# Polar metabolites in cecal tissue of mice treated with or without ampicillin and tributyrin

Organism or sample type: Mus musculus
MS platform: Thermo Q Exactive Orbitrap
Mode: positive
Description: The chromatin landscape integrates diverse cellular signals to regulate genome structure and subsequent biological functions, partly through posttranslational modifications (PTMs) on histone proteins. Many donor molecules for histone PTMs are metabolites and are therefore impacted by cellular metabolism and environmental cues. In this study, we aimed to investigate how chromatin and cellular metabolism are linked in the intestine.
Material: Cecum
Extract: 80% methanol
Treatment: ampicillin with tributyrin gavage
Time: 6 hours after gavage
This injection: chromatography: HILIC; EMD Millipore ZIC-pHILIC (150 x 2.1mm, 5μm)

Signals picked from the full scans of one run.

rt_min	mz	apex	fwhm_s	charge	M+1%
9.06	699.720	1.0e5	17	3	69
9.06	840.064	1.0e5	17	-	-
9.06	661.404	9.7e4	19	1	37
9.06	699.553	8.5e4	15	3	121
9.09	162.076	2.2e5	40	-	-
9.09	189.124	1.7e5	19	-	-
9.09	173.092	1.6e5	15	-	-
9.09	84.055	1.5e5	19	-	-
9.09	102.055	1.2e5	65	-	-
9.09	158.154	1.2e5	192	-	-
9.09	839.463	2.9e5	17	-	-
9.09	839.062	9.7e4	19	-	-
9.12	103.054	5.6e5	17	-	-
9.12	149.060	4.4e5	11	-	-
9.12	145.049	4.2e5	10	-	-
9.12	95.060	1.9e5	80	-	-
9.12	107.049	1.8e5	15	-	-
9.12	128.101	1.4e5	11	-	-
9.12	227.103	1.4e5	19	-	-
9.12	246.145	1.2e5	15	-	-
9.12	163.116	1.0e5	11	-	-
9.13	498.260	1.0e5	23	1	34
9.15	234.077	5.1e5	55	-	-
9.15	207.113	4.6e5	15	-	-
9.15	60.081	3.5e5	13	-	-
9.15	167.083	3.2e5	13	-	-
9.15	102.091	2.9e5	11	-	-
9.15	190.086	2.8e5	19	-	-
9.15	131.049	2.8e5	15	-	-
9.15	404.219	2.3e5	15	-	-
9.15	77.038	1.1e5	11	-	-
9.16	603.133	2.4e5	19	1	27
9.18	118.044	1.4e5	13	-	-
9.18	433.135	1.3e5	11	-	-
9.19	565.177	6.0e5	23	1	26
9.19	587.159	5.8e5	19	1	26
9.19	572.235	1.6e5	13	1	28
9.19	512.171	6.0e4	23	1	25
9.22	250.051	5.4e5	50	-	-
9.22	86.032	1.1e5	13	-	-
